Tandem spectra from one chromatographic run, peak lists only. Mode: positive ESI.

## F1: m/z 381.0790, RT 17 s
381.079(100.0) 203.035(9.4) 247.056(6.2) 193.072(5.8) 199.036(5.8) 228.949(5.8) 196.026(5.6) 197.030(5.6) 287.087(5.6) 309.026(5.6) 315.070(5.6) 116.071(5.4) 259.053(5.4) 176.076(5.2)

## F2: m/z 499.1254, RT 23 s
261.058(100.0) 308.987(14.6) 305.025(10.9) 190.971(9.8) 279.053(9.5) 378.951(8.4) 100.967(8.0) 244.051(7.3) 309.045(6.5) 394.927(6.5) 243.053(6.2) 164.999(5.5) 409.116(5.5) 262.282(5.1)

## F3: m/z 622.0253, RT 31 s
622.030(100.0) 475.986(20.7) 183.956(17.4) 136.056(14.6) 413.984(12.2) 214.033(10.8) 469.815(10.8) 477.969(10.8) 275.108(10.3) 447.100(10.3) 456.103(9.9) 259.895(8.9) 182.971(8.0) 485.357(6.1)

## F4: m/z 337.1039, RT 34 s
337.103(100.0) 307.095(12.7) 234.055(10.5) 285.061(10.5) 268.203(10.3) 143.015(8.1) 198.968(8.1) 176.985(7.6) 209.114(7.3) 147.065(7.0) 220.009(6.8) 209.929(6.5) 286.920(6.5) 317.959(6.5)

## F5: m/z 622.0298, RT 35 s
622.030(100.0) 399.069(12.2) 351.974(9.5) 393.980(8.9) 476.013(8.4) 530.452(7.0) 203.102(6.5) 415.138(6.5) 424.798(6.5) 150.954(6.2) 386.964(6.2) 171.030(6.0) 230.927(6.0) 323.916(6.0)

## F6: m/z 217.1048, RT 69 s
217.103(100.0) 202.022(12.5) 184.057(7.4) 205.050(6.1) 173.163(5.4) 196.924(5.4) 114.999(5.2) 102.946(5.0) 146.034(5.0) 211.968(5.0) 173.991(4.8) 120.079(4.6) 148.121(4.6) 209.105(4.6)

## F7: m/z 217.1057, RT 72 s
217.104(100.0) 210.889(15.2) 205.037(14.3) 157.021(13.9) 190.037(12.3) 75.041(10.7) 129.099(9.8) 173.871(9.8) 176.049(9.8) 157.087(9.4) 160.076(9.0) 181.048(9.0) 158.996(7.8) 173.979(7.8)

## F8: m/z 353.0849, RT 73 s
353.090(100.0) 321.291(15.7) 99.090(14.4) 322.974(14.4) 312.923(13.9) 331.908(12.6) 261.057(12.1) 109.064(11.7) 138.057(11.2) 245.047(11.2) 232.987(10.8) 125.095(9.9) 270.963(9.9) 340.939(9.4)

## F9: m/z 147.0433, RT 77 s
147.042(100.0) 118.065(7.2) 125.963(7.2) 123.967(4.1)

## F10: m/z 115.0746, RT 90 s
115.073(100.0) 97.065(58.9) 90.947(32.4) 97.986(5.1) 108.958(5.1) 74.931(4.9)

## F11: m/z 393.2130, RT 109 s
393.213(100.0) 297.031(11.2) 316.142(10.4) 162.067(8.4) 225.109(8.0) 177.052(7.6) 247.019(7.6) 334.165(7.2) 145.007(6.8) 337.108(6.8) 213.057(6.4) 331.212(6.4)

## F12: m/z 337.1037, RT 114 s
337.103(100.0) 198.009(10.7) 136.070(10.0) 181.055(8.4) 212.067(8.4) 306.067(8.4) 89.063(8.1) 305.003(8.1) 147.042(7.8) 158.997(7.4) 164.919(7.4) 219.195(7.4) 284.925(7.4) 300.062(7.4)

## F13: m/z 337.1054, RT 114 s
337.107(100.0) 163.037(16.0) 225.021(15.6) 180.948(15.1) 283.979(12.3) 291.009(12.3) 320.100(12.3) 147.060(11.8) 204.888(11.8) 176.981(11.3) 208.076(11.3) 134.999(10.9) 175.034(10.4) 275.088(10.4)

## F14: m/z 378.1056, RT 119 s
197.081(100.0) 198.082(40.0) 137.060(30.8) 237.027(19.2) 85.027(18.4) 138.063(18.4) 127.036(16.4) 253.035(16.4) 179.069(12.0) 147.048(10.0) 221.020(10.0) 98.974(8.8) 145.049(8.8) 199.091(7.6)

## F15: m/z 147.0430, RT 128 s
147.042(100.0) 119.048(47.1) 91.055(19.2) 99.006(5.2) 100.994(5.2)

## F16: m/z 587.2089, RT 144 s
587.213(100.0) 450.225(14.2) 183.125(13.4) 441.191(12.3) 381.199(11.1) 202.992(10.3) 323.036(10.0) 284.100(9.6) 522.987(9.6) 413.114(9.2) 79.054(8.8) 133.957(8.8) 275.103(8.0) 322.119(8.0)

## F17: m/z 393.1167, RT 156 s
393.114(100.0) 302.079(13.1) 224.096(10.4) 341.085(10.0) 391.134(10.0) 349.122(9.6) 365.200(9.6) 157.096(8.8) 229.025(8.5) 127.038(7.7) 209.080(6.5) 307.115(6.2) 330.988(6.2) 388.852(6.2)

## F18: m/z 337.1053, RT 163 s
337.106(100.0) 223.065(11.4) 143.095(9.2) 233.982(8.9) 147.043(8.6) 330.101(8.1) 260.036(7.8) 327.073(7.5) 198.855(7.2) 316.924(7.2) 214.088(6.9) 259.091(6.9) 239.030(6.7) 279.001(6.7)

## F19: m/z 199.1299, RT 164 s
199.128(100.0) 105.014(16.5) 115.006(15.7) 136.015(14.0) 111.103(13.6) 171.080(12.7) 173.985(11.9) 174.974(11.0) 185.982(11.0) 95.093(10.6) 177.962(10.6) 141.970(10.2) 127.045(9.7) 141.089(9.3)

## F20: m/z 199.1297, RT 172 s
199.133(100.0) 150.972(13.1) 130.943(12.7) 135.964(12.7) 128.950(10.7) 177.980(9.4) 153.979(7.8) 176.971(7.4) 158.000(5.3)

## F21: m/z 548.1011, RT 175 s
147.043(100.0) 119.051(24.7) 207.019(19.1) 148.048(17.4) 189.003(15.7) 159.120(10.7) 338.119(10.7) 333.040(10.4) 192.985(10.0) 147.112(9.4) 436.994(9.4) 201.009(8.7) 337.064(8.7) 434.007(8.7)

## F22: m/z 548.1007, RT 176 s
147.043(100.0) 189.006(24.5) 148.045(17.3) 492.376(14.1) 338.068(13.7) 119.046(12.5) 429.191(12.5) 163.004(11.6) 234.951(11.6) 526.990(11.6) 328.081(11.2) 213.063(10.8) 267.142(10.8) 545.748(10.4)

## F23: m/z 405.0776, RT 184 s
405.082(100.0) 229.032(93.1) 177.054(24.8) 149.057(14.9) 258.053(11.8) 251.033(10.7) 146.023(10.3) 217.041(10.3) 177.076(9.9) 199.029(9.2) 178.057(8.8) 229.101(8.8) 367.122(8.4) 228.924(7.3)

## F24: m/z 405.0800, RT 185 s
229.031(100.0) 405.083(80.3) 199.040(69.7) 177.057(47.2) 257.034(18.8) 150.061(15.1) 225.081(13.8) 273.072(13.3) 156.989(12.8) 145.033(12.4) 240.935(12.4) 315.038(11.9) 178.058(11.5) 146.035(10.6)

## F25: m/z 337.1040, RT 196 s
337.106(100.0) 222.093(11.0) 219.984(10.7) 322.934(10.7) 195.080(9.3) 187.058(8.7) 171.069(8.4) 199.032(8.4) 298.146(8.4) 270.034(8.1) 302.124(8.1) 314.213(8.1) 315.059(8.1) 298.927(7.8)

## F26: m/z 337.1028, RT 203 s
337.104(100.0) 147.043(11.7) 218.008(8.4) 275.194(8.4) 284.104(8.1) 270.957(7.8) 247.007(7.0) 117.959(6.5) 177.106(6.3) 279.061(6.3) 309.040(6.3) 309.178(6.3) 331.239(6.0) 140.987(5.7)

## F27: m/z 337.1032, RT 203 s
337.107(100.0) 147.042(29.6) 211.072(15.0) 198.015(14.2) 234.034(13.5) 121.097(13.1) 313.055(12.7) 327.095(12.7) 316.259(12.4) 195.025(12.0) 162.011(11.6) 174.992(11.2) 309.015(10.9) 229.032(10.1)

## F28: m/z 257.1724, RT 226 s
257.170(100.0) 209.051(15.9) 128.956(9.6) 141.051(9.2) 190.961(8.4) 162.012(7.5) 198.001(7.5) 190.986(5.0)

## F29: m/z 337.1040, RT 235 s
337.102(100.0) 277.142(18.7) 181.126(12.4) 217.975(12.4) 242.040(12.0) 227.060(11.6) 203.077(10.9) 238.046(10.9) 137.006(10.5) 242.181(10.1) 308.886(10.1) 287.684(9.7) 292.925(9.4) 335.189(9.4)

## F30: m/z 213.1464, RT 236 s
213.146(100.0) 135.115(22.0) 149.940(14.8) 197.156(14.8) 167.069(12.3) 168.982(12.3) 199.961(12.3) 195.125(11.4) 177.025(9.7) 143.995(9.3) 155.106(9.3) 114.953(8.9) 185.925(8.1) 191.996(7.6)

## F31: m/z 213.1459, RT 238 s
213.143(100.0) 135.122(28.7) 95.086(20.5) 171.001(18.8) 135.081(14.8) 162.005(14.8) 149.940(13.9) 131.927(10.7)

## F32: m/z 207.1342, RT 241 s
207.135(100.0) 179.082(21.3) 195.117(19.0) 119.075(18.1) 183.994(15.4) 194.972(14.5) 144.984(14.0) 152.012(14.0) 176.016(14.0) 161.060(13.6) 107.069(12.7) 143.000(12.2) 97.058(11.3) 162.005(11.3)

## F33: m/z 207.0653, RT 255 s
207.067(100.0) 164.047(13.1) 115.083(11.2) 163.040(10.4) 149.071(10.0) 191.028(10.0) 180.026(9.6) 189.130(9.3) 149.019(8.5) 133.060(7.7) 162.007(7.0) 163.057(6.6)

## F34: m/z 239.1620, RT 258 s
239.163(100.0) 138.042(15.1) 179.118(15.1) 222.259(15.1) 234.017(12.5) 234.964(11.8) 123.047(9.9) 193.020(9.9) 102.055(8.8) 173.987(8.8) 217.049(8.8) 207.957(8.5) 177.015(8.1) 207.066(8.1)

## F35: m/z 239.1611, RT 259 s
239.164(100.0) 178.045(11.0) 176.006(10.7) 204.124(10.7) 221.087(10.4) 170.996(9.5) 226.031(8.9) 237.076(8.9) 144.988(8.3) 196.917(8.0) 171.052(7.7) 212.969(7.7) 215.060(7.4) 215.004(6.8)

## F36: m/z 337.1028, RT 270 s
337.104(100.0) 174.052(23.9) 141.125(19.1) 192.905(16.7) 319.050(15.8) 202.075(15.3) 307.982(14.8) 193.080(12.4) 305.016(12.4) 316.941(12.4) 212.940(11.5) 163.022(10.0) 202.016(10.0) 124.035(9.6)

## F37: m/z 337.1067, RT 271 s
337.103(100.0) 196.011(11.4) 314.058(11.4) 233.024(11.1) 190.784(10.4) 231.945(10.4) 117.090(10.0) 194.208(10.0) 195.106(9.3) 312.146(8.6) 241.888(8.3) 161.007(8.0) 221.193(8.0) 252.986(7.3)

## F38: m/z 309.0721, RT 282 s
309.076(100.0) 224.006(10.4) 98.991(10.2) 281.113(9.4) 249.960(8.6) 177.057(6.8) 199.076(6.8) 252.114(6.8) 130.051(6.0) 204.911(6.0) 201.039(5.5) 201.912(5.5) 101.075(5.2) 216.115(5.2)

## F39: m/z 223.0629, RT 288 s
223.062(100.0) 209.011(40.1) 207.033(14.8) 191.001(12.9) 210.010(7.3) 196.972(6.1) 176.985(5.3) 213.154(4.7) 141.003(4.2) 155.070(4.2) 189.053(4.0) 195.015(3.8) 190.032(3.6) 192.980(3.6)

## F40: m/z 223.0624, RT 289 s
223.060(100.0) 191.002(38.4) 207.040(28.0) 147.064(22.4) 209.008(22.4) 141.954(21.6) 134.940(19.2) 178.021(19.2) 196.980(17.6) 155.977(15.2) 159.968(14.4) 179.003(14.4)

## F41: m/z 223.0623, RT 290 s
223.065(100.0) 207.029(27.9) 190.999(25.3) 209.010(22.8) 163.982(18.4) 166.069(17.7) 153.089(15.8) 161.166(15.8) 199.991(13.9) 191.027(13.3) 189.028(12.0) 208.990(10.1)

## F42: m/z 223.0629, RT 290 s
223.063(100.0) 158.024(29.6) 207.039(28.6) 219.054(20.7) 209.031(18.7) 188.124(14.8) 133.035(14.3) 199.105(13.8) 165.014(11.8) 177.064(11.8) 181.926(11.8) 187.002(11.3) 98.973(9.4) 220.026(9.4)

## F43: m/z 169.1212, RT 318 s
123.114(100.0) 169.119(74.2) 151.111(29.8) 152.113(11.6) 152.951(11.6) 151.951(11.1) 124.116(10.2) 81.067(8.0) 111.042(7.6) 154.138(5.3)

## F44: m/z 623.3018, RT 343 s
323.145(100.0) 263.092(10.5) 373.205(10.5) 246.919(10.2) 548.741(9.5) 533.443(8.6) 359.118(7.9) 324.155(7.6) 513.758(7.2) 188.956(6.9) 231.015(6.9) 310.914(6.9) 540.018(6.9) 480.018(6.6)

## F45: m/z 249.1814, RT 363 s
249.180(100.0) 137.027(10.6) 216.921(9.7) 131.028(9.4) 133.088(9.1) 200.096(8.2) 163.999(7.9) 238.970(7.6) 118.919(7.3) 141.010(7.3) 190.070(7.3) 232.926(7.3) 195.959(7.0) 221.045(7.0)

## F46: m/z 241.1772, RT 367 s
81.030(100.0) 139.072(30.9) 183.134(25.5) 168.114(20.2) 153.087(18.9) 241.180(14.9) 142.063(13.6) 177.032(9.6) 172.063(9.3) 161.944(8.2) 198.084(8.0) 176.030(7.7) 160.991(7.2) 163.076(7.2)

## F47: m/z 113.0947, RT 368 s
113.095(100.0) 95.084(15.3) 98.020(13.9) 90.999(9.7) 90.940(8.2)

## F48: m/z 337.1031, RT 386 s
337.106(100.0) 317.037(12.8) 176.043(11.5) 193.113(11.5) 241.934(11.5) 260.071(11.5) 125.019(11.1) 174.994(10.2) 277.861(10.2) 182.925(7.7) 251.123(7.2) 276.990(6.0) 312.881(5.5) 319.041(4.7)

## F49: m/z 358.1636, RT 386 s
358.162(100.0) 277.132(23.7) 149.003(9.9) 337.066(7.9) 177.004(7.5) 343.915(6.7) 349.155(6.5) 228.058(6.3) 340.095(6.1) 81.065(5.9) 242.085(5.7) 278.132(5.7) 190.066(5.3) 211.014(5.3)

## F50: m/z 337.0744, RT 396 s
337.075(100.0) 182.970(12.2) 229.019(10.8) 162.913(9.7) 243.024(9.0) 234.945(4.5) 335.149(4.5) 281.066(3.8)

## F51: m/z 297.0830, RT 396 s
281.054(100.0) 283.032(85.7) 265.037(73.2) 281.094(60.7) 201.960(55.4) 267.999(48.2) 263.923(46.4) 267.006(46.4) 212.010(44.7) 140.996(42.8) 240.039(42.8) 196.986(35.7) 177.019(32.2) 268.960(32.2)

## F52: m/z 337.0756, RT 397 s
337.077(100.0) 169.080(12.5) 335.206(11.3) 297.836(10.5) 335.240(10.5) 171.034(10.1) 335.186(9.7) 270.873(9.3) 247.945(8.9) 200.928(8.5) 291.199(8.1) 126.961(7.7) 166.956(6.5) 302.062(6.5)

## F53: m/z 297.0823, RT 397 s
283.033(100.0) 267.004(97.5) 268.002(64.6) 281.046(57.0) 163.033(36.7) 247.004(36.7) 227.023(35.4) 284.029(34.2) 159.006(32.9) 297.086(29.1) 190.962(27.9) 213.916(26.6) 223.026(26.6) 225.045(26.6)

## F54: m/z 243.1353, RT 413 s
176.984(100.0) 220.042(100.0) 221.037(97.3) 162.002(94.6) 237.921(94.6) 99.982(89.2) 171.033(83.8) 149.060(78.4) 180.989(70.3) 198.007(70.3) 84.962(67.6) 184.005(67.6) 179.037(64.9) 147.042(62.2)

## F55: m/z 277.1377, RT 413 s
277.140(100.0) 156.041(45.0) 93.069(21.8) 149.010(18.1) 195.028(12.2) 97.028(11.4) 98.972(9.2) 106.071(8.9) 131.003(8.9) 186.011(8.5) 245.066(8.5) 177.017(7.8) 81.069(7.4) 254.946(6.6)

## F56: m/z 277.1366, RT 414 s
277.137(100.0) 156.037(33.2) 147.030(11.1) 157.029(8.1) 189.012(6.0) 251.059(5.2) 149.013(5.0) 212.128(5.0) 127.031(4.9) 236.021(4.9) 243.276(4.7) 258.991(4.7) 200.943(4.3) 158.029(4.2)

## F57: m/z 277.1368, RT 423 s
277.136(100.0) 156.033(30.6) 130.996(20.8) 149.007(16.2) 102.969(11.6) 167.016(11.6) 95.087(9.9) 139.071(8.1) 157.028(7.4) 195.031(7.0) 81.069(6.7) 191.020(6.0) 275.164(5.3)

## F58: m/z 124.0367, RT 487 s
113.965(100.0) 124.036(69.8) 82.909(43.4) 83.053(20.8)

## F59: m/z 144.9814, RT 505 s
121.966(100.0) 144.979(85.2) 97.991(20.6) 131.961(12.7) 124.976(11.0) 143.084(8.6) 123.946(5.8) 121.924(5.5) 84.960(4.8)

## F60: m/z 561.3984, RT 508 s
561.402(100.0) 380.775(8.0) 140.011(6.7) 445.361(6.0) 477.009(6.0) 121.070(5.5) 273.137(5.1) 393.211(5.1) 449.187(4.8) 558.453(4.6) 482.001(4.1) 496.942(4.1) 379.935(3.1) 463.981(3.1)

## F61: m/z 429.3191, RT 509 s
429.317(100.0) 158.938(8.8) 411.950(7.9) 333.995(6.3) 367.236(4.5) 331.068(4.2)

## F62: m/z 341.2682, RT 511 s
341.264(100.0) 261.866(13.6) 296.004(10.9) 278.012(9.1) 304.266(5.0)

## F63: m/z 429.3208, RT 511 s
429.321(100.0) 375.927(9.1) 219.142(8.5) 355.033(8.2) 362.991(8.2) 224.978(7.3) 382.950(5.2) 409.876(4.3) 373.221(4.0)

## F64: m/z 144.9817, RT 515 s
121.966(100.0) 144.978(74.8) 84.952(10.9) 125.986(6.5)

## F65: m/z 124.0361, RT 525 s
84.035(100.0) 100.948(48.5)

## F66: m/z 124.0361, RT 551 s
124.087(100.0) 124.037(45.7) 123.961(28.0) 123.075(10.2) 123.051(7.8) 123.093(6.1)

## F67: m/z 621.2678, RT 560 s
621.270(100.0) 547.227(17.2) 446.213(9.9) 417.208(9.7) 520.240(8.7) 593.293(8.3) 491.194(8.1) 447.187(7.7) 432.182(7.5) 460.226(7.5) 379.155(7.0) 329.907(6.6) 445.208(6.4) 519.241(6.0)

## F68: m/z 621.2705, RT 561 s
621.272(100.0) 431.179(30.1) 547.236(25.5) 593.275(23.8) 521.250(15.6) 520.245(12.2) 460.245(10.9) 447.212(10.6) 488.334(9.9) 331.691(9.6) 417.247(9.3) 520.505(9.3) 548.253(8.9) 398.192(8.6)

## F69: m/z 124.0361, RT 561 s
82.927(100.0) 110.933(100.0)

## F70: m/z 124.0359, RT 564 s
113.958(100.0) 124.040(84.2)

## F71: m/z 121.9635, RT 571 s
121.966(100.0) 122.095(18.2) 122.069(8.9) 120.841(7.6)

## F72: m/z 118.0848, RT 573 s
118.086(100.0) 85.943(14.3) 100.894(12.4) 88.023(12.0) 74.935(5.1)

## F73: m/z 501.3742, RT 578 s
391.805(100.0) 440.511(92.3) 479.063(92.3) 479.805(80.7) 213.044(76.9) 269.887(50.0)

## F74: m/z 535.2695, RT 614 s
535.270(100.0) 507.279(12.3) 433.204(8.2) 447.210(7.8) 434.240(6.2) 448.208(5.7) 419.219(4.8) 419.170(4.0) 508.271(3.7) 448.242(3.5) 322.766(3.4) 465.926(3.3) 477.227(3.3) 365.104(3.2)

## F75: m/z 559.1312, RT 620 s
559.135(100.0) 285.011(6.0) 197.077(5.5) 373.096(5.5) 372.102(5.1) 507.378(4.6) 376.927(4.5) 472.175(4.5) 249.916(4.3) 247.169(4.1) 263.953(3.9) 287.006(3.9) 329.865(3.9) 430.300(3.9)

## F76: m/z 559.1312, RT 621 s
559.130(100.0) 373.098(5.3) 357.066(3.2) 223.065(2.9) 449.438(2.9) 214.982(2.5) 228.046(2.5) 208.030(2.2) 356.075(2.2) 194.046(2.1) 404.192(2.1) 189.994(2.0) 431.056(2.0) 387.055(1.8)

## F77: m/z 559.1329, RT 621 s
559.131(100.0) 373.108(2.7) 281.062(2.4) 549.847(2.2) 337.238(2.0) 355.093(1.9) 547.747(1.7) 523.110(1.6) 557.179(1.6) 299.057(1.4) 207.123(1.4) 227.043(1.4) 147.067(1.3) 225.036(1.2)

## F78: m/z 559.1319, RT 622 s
559.132(100.0) 372.111(4.1) 485.483(3.2) 301.068(2.9) 499.793(2.9) 223.064(2.6) 115.965(2.2) 271.975(2.2) 355.061(2.2) 431.865(2.2) 298.071(2.2) 496.822(2.2) 133.970(2.0) 195.104(1.9)

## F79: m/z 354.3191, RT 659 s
331.301(100.0) 354.316(72.2) 313.292(27.8) 332.308(26.5) 314.300(16.6) 319.970(14.4) 163.084(13.9) 99.060(12.6) 215.996(12.6) 131.081(11.7) 289.254(11.7) 213.141(10.8) 336.286(10.3) 209.157(9.9)

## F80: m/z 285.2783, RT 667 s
285.275(100.0) 109.101(25.3) 103.070(23.1) 144.105(15.3) 187.164(14.4) 211.091(12.7) 111.078(10.5) 117.956(10.5) 220.887(10.5) 237.208(10.5) 253.197(10.0) 278.155(9.6) 117.094(9.2) 121.101(8.7)

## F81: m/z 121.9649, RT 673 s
121.967(100.0) 98.008(3.6) 82.033(3.1)

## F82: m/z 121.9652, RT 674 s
121.964(100.0) 118.518(11.7) 100.510(8.7) 113.958(3.0)

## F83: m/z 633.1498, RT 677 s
633.152(100.0) 285.008(12.0) 223.063(11.1) 373.093(10.5) 225.044(7.6) 227.049(7.6) 371.106(7.6) 266.989(7.2) 278.928(6.8) 224.064(6.2) 274.122(5.4) 135.970(4.9) 622.835(4.9) 242.848(4.7)

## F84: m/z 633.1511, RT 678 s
633.152(100.0) 373.099(6.3) 225.068(4.3) 223.064(3.9) 285.009(3.1) 371.107(3.1) 224.063(2.6) 168.040(2.5) 204.071(2.3) 514.363(2.3) 392.104(2.1) 211.012(2.0) 243.959(2.0) 149.046(1.9)

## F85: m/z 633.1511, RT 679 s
633.149(100.0) 617.364(17.1) 590.929(9.9) 90.975(9.5) 299.085(9.5) 371.841(9.5) 301.057(9.1) 141.071(8.4) 321.320(7.2) 529.190(6.5) 630.497(4.6)

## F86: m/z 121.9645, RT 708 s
121.965(100.0) 78.929(5.0) 104.992(5.0)

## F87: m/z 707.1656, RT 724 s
707.168(100.0) 373.102(6.7) 371.104(5.3) 300.065(3.9) 359.036(2.8) 449.105(2.7) 372.095(2.7) 296.191(2.5) 704.483(2.2) 704.624(2.1) 357.072(2.0) 227.047(1.9) 448.124(1.9) 445.113(1.9)

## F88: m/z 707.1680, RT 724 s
707.169(100.0) 300.058(2.9) 371.102(2.6) 356.068(2.5) 226.038(2.4) 91.057(2.3) 301.053(2.2) 299.057(2.2) 281.055(2.1) 225.046(1.9) 446.118(1.6) 285.016(1.6) 697.366(1.6) 333.903(1.5)

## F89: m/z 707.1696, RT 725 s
707.172(100.0) 371.100(5.1) 508.570(3.8) 299.062(3.5) 358.068(3.4) 373.080(3.4) 373.010(3.2) 215.999(3.0) 430.084(2.9) 169.093(2.8) 302.824(2.6) 373.142(2.6) 702.496(2.6) 268.983(2.5)

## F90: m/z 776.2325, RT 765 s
371.102(100.0) 300.060(76.9) 285.011(61.5) 225.041(56.8) 299.060(53.3) 223.062(46.1) 445.118(43.2) 359.028(37.3) 373.105(36.1) 355.063(30.8) 372.100(30.8) 281.054(30.2) 286.017(30.2) 357.062(28.4)

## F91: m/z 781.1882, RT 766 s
781.189(100.0) 355.071(9.9) 373.097(8.1) 371.103(7.2) 445.124(5.2) 223.062(4.4) 300.057(4.1) 372.104(4.1) 299.064(3.1) 298.066(2.9) 181.133(2.7) 416.031(2.6) 286.007(2.5) 101.071(2.4)

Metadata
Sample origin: Citrus medica
Mass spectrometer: maXis 4G
Study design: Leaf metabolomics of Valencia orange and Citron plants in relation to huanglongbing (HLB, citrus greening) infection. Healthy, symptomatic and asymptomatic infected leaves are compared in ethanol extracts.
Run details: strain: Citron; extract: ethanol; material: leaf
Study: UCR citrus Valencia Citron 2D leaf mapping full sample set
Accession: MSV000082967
